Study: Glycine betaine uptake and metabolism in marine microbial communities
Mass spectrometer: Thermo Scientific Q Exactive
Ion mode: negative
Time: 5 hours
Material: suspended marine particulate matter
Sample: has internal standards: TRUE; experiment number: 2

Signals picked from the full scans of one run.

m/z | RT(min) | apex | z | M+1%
60.9787 | 0.71 | 4.6e5 | - | -
210.0591 | 0.71 | 4.4e5 | - | -
118.0400 | 0.71 | 4.3e5 | - | -
141.0004 | 0.71 | 2.0e5 | - | -
227.2013 | 0.71 | 1.4e5 | - | -
111.0188 | 0.71 | 1.4e5 | - | -
92.0494 | 0.73 | 1.9e5 | - | -
146.9651 | 0.73 | 1.9e5 | - | -
214.0801 | 0.74 | 3.4e5 | - | -
167.0568 | 0.74 | 9.1e4 | - | -
60.9564 | 0.77 | 3.1e5 | - | -
164.0345 | 0.77 | 1.7e5 | - | -
72.9919 | 0.77 | 1.3e5 | - | -
283.6298 | 0.77 | 1.0e5 | - | -
283.6371 | 0.79 | 1.3e5 | - | -
120.0556 | 0.80 | 6.5e5 | - | -
171.0668 | 0.80 | 4.1e5 | - | -
133.0510 | 0.80 | 3.8e5 | - | -
157.0512 | 0.80 | 3.7e5 | - | -
121.0509 | 0.80 | 3.7e5 | - | -
131.0353 | 0.80 | 3.3e5 | - | -
147.0667 | 0.80 | 2.8e5 | - | -
146.0237 | 0.82 | 1.1e5 | - | -
227.2013 | 0.84 | 1.1e5 | - | -
76.9688 | 0.84 | 1.1e5 | - | -
61.0269 | 0.85 | 3.5e5 | - | -
97.0396 | 0.85 | 2.0e5 | - | -
96.0556 | 0.85 | 1.6e5 | - | -
60.7634 | 0.85 | 1.2e5 | - | -
154.0865 | 0.87 | 1.3e5 | - | -
63.9994 | 0.90 | 2.0e5 | - | -
228.1034 | 0.90 | 1.7e5 | - | -
211.2830 | 0.91 | 8.7e4 | - | -
143.9146 | 0.93 | 1.2e5 | - | -
61.0169 | 0.95 | 2.5e5 | - | -
138.0186 | 0.99 | 9.2e4 | - | -
112.9845 | 1.01 | 1.6e5 | - | -
214.0803 | 1.03 | 2.7e5 | - | -
60.9769 | 1.03 | 1.6e5 | - | -
227.2015 | 1.04 | 1.5e5 | - | -
336.3275 | 1.04 | 1.3e5 | - | -
281.2485 | 1.04 | 1.2e5 | - | -
246.9298 | 1.04 | 9.6e4 | - | -
325.1845 | 1.06 | 1.3e5 | - | -
334.8963 | 1.06 | 9.5e4 | - | -
82.0398 | 1.07 | 5.9e5 | - | -
145.0510 | 1.07 | 5.9e5 | - | -
121.0508 | 1.07 | 4.5e5 | - | -
163.0616 | 1.07 | 3.9e5 | - | -
171.0669 | 1.07 | 3.7e5 | - | -
124.0506 | 1.07 | 2.7e5 | - | -
122.0348 | 1.07 | 2.0e5 | - | -
92.0494 | 1.07 | 1.6e5 | - | -
154.0865 | 1.12 | 9.5e4 | - | -
228.0953 | 1.14 | 1.9e5 | - | -
61.0055 | 1.15 | 2.0e5 | - | -
158.0074 | 1.17 | 4.3e5 | - | -
109.9410 | 1.17 | 1.1e5 | - | -
60.9783 | 1.18 | 2.1e5 | - | -
114.0185 | 1.18 | 1.2e5 | - | -
157.0510 | 1.20 | 2.3e5 | - | -
144.0558 | 1.20 | 1.3e5 | - | -
325.1846 | 1.20 | 1.1e5 | - | -
99.0188 | 1.22 | 1.4e5 | - | -
118.9315 | 1.28 | 8.1e4 | - | -
146.0238 | 1.29 | 1.5e5 | - | -
281.2486 | 1.29 | 7.3e4 | - | -
228.0862 | 1.33 | 2.0e5 | - | -
63.9994 | 1.33 | 1.5e5 | - | -
61.0359 | 1.36 | 3.4e5 | - | -
143.9147 | 1.36 | 1.0e5 | - | -
117.0182 | 1.37 | 1.5e5 | - | -
129.0911 | 1.37 | 9.0e4 | - | -
163.0617 | 1.41 | 2.2e5 | - | -
239.1399 | 1.41 | 1.3e5 | - | -
120.0556 | 1.42 | 5.5e5 | - | -
118.0400 | 1.42 | 4.2e5 | - | -
130.0401 | 1.42 | 3.8e5 | - | -
131.0353 | 1.42 | 3.6e5 | - | -
133.0509 | 1.42 | 3.3e5 | - | -
121.0508 | 1.42 | 3.1e5 | - | -
188.9388 | 1.42 | 2.8e5 | - | -
147.0667 | 1.42 | 2.5e5 | - | -
175.0618 | 1.42 | 2.0e5 | - | -
228.0816 | 1.42 | 1.9e5 | - | -
198.0780 | 1.42 | 1.5e5 | - | -
146.0715 | 1.42 | 1.4e5 | - | -
213.0877 | 1.42 | 1.3e5 | - | -
311.1690 | 1.44 | 1.4e5 | - | -
141.0004 | 1.44 | 1.2e5 | - | -
60.9783 | 1.45 | 2.2e5 | - | -
124.0505 | 1.45 | 1.4e5 | - | -
165.0186 | 1.48 | 1.3e5 | - | -
65.0133 | 1.50 | 5.6e5 | - | -
68.0130 | 1.50 | 4.5e5 | - | -
92.0242 | 1.50 | 2.8e5 | - | -
99.0188 | 1.50 | 2.1e5 | - | -
111.0553 | 1.50 | 1.9e5 | - | -
95.0240 | 1.50 | 1.9e5 | - | -
336.3276 | 1.52 | 1.5e5 | - | -
